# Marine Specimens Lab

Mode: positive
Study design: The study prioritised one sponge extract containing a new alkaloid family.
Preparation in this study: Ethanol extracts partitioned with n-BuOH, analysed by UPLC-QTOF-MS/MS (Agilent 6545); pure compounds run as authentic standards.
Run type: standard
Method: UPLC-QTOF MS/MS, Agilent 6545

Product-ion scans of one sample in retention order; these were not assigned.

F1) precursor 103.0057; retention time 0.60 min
50.0133:9
51.0108:13
55.9333:14
57.9371:8
58.0643:100
59.0710:16
61.0109:11
63.9989:13
74.9173:4
75.9293:8

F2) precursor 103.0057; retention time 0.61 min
53.0840:61
55.9791:29
56.9865:22
61.0364:62
61.0575:16
63.0376:28
64.0467:100
74.9685:15
75.9770:50
77.0862:9

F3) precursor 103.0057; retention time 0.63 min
55.9796:92
58.0340:100
74.9717:66
74.9889:78

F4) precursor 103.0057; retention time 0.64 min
50.0163:6
55.9559:15
58.0673:100
59.9300:13
60.0812:24
63.9990:54
79.0173:13
100.9327:10

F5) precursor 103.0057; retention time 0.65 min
53.0038:6
58.0651:100
62.0143:9
62.9924:6
63.9979:8
64.9839:12
68.9904:10
74.9217:7

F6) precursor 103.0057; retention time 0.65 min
55.9348:6
58.0629:100
60.0767:4
60.9835:11
63.9923:4
74.9197:12

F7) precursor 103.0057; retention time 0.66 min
55.9355:12
58.0659:100
60.9862:44
62.9877:12
63.0204:3
63.9988:11
64.9623:4
74.9230:26
76.9648:10
84.9576:12
88.9367:22

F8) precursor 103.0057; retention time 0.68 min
51.0214:10
55.9302:12
55.9584:18
58.0646:100
59.0695:25
60.0781:18
60.9856:21
62.9878:18
63.9962:3
74.9205:30
87.9303:18

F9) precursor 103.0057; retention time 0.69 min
51.0250:6
55.9375:8
58.0651:100
59.0678:20
60.9874:12
63.9987:9
74.9218:5
79.0224:6
89.9435:5

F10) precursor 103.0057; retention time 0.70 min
55.9334:11
58.0646:100
59.0675:17
60.9866:12
74.9222:17
89.9198:7

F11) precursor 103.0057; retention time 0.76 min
51.0236:25
55.9565:6
58.0668:100
60.9877:14
74.9210:35
76.9367:8
79.0220:14

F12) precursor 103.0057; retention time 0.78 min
53.0380:17
58.0638:100
59.0677:16
60.0782:48
60.9859:39
62.9900:16
63.9962:11
74.9185:14
77.0445:9
87.9071:8
87.9305:16
88.9317:7
90.9137:15

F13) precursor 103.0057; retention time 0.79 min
50.0195:11
51.0246:12
58.0669:100
59.0737:20
60.9870:28
61.0871:17
63.9971:10
74.9243:24
89.9808:9

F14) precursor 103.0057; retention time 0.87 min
54.0324:5
58.0646:100
59.0398:4
60.0837:22
60.9866:12
63.9985:9
76.9367:5
79.0246:4
100.9335:5

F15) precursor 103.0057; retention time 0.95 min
51.0221:24
55.9324:5
58.0637:100
60.0788:31
62.9861:7
74.9212:34
78.0317:12
84.9576:19
87.9265:5
88.9354:10

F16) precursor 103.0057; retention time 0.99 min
51.0223:24
58.0654:100
65.9992:6
74.9207:11
75.9335:3
88.9392:7
89.9400:4

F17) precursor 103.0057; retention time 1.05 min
50.9702:16
52.0276:4
55.9347:14
55.9562:8
58.0662:100
59.0697:22
62.9887:9
63.9402:6
63.9980:11
74.9237:24
87.9349:11

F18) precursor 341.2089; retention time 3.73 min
55.0557:56
69.0690:74
79.0535:54
93.0687:54
95.0852:100
171.0761:50
203.0643:84
211.0734:60
224.0806:60
225.0898:77
226.0984:51
239.1067:87
253.1233:67
283.1667:60

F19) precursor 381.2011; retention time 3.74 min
93.0691:62
95.0855:63
107.0828:40
109.0981:64
119.0874:23
161.0056:75
162.0271:26
164.0161:25
180.1002:42
190.0215:100
191.0286:99
192.0082:42
209.0325:42
349.1700:22

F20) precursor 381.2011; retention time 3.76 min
107.0823:100
119.0860:19
131.0822:15
132.0038:23
161.0027:42
162.0113:26
163.0210:19
189.0119:27
190.0063:28
190.0293:18
191.0298:19
192.0453:24
204.0205:21
255.1268:19

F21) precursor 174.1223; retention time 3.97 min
55.0182:5
55.0554:4
56.0472:9
58.0645:100
59.0668:16
67.0357:8
69.0316:6
71.0625:20
72.0615:12
